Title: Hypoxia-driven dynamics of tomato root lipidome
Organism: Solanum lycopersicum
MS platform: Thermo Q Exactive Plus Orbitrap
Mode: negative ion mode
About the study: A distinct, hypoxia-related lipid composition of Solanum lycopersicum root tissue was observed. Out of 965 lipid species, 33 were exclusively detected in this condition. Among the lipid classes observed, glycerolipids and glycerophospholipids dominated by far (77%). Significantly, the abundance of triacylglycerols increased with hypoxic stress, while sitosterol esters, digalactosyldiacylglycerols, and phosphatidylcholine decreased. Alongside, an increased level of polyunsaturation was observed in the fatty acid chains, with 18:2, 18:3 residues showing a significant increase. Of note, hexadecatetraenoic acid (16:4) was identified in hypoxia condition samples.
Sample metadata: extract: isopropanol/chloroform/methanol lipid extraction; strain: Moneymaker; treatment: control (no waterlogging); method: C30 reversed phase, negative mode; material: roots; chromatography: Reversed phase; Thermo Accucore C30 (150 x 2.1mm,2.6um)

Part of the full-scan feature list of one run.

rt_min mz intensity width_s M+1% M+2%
40.19 115.9159 1.5e5 19 - -
40.19 144.9166 1.1e5 20 - -
40.23 144.9283 9.8e4 49 - -
40.23 112.9978 6.1e4 19 - -
40.26 100.9246 4.2e5 8 - -
40.26 130.9278 4.2e5 89 - -
40.26 144.9176 1.0e5 12 - -
40.28 115.9602 1.4e5 31 - -
40.28 144.9791 8.3e4 10 - -
40.33 127.0389 6.7e4 41 - -
40.35 146.9221 6.3e5 17 - -
40.35 115.9405 6.6e4 47 - -
40.50 100.9246 5.0e5 13 - -
40.50 134.9206 2.5e5 117 - -
40.52 158.9817 6.0e4 32 - -
40.57 116.9238 1.2e5 29 - -
40.62 146.9222 6.6e5 16 - -
40.69 115.9152 1.7e5 26 - -
40.71 115.8778 1.3e5 8 - -
40.71 112.9978 6.4e4 17 - -
40.78 100.9246 5.1e5 9 - -
40.91 100.9246 4.2e5 6 - -
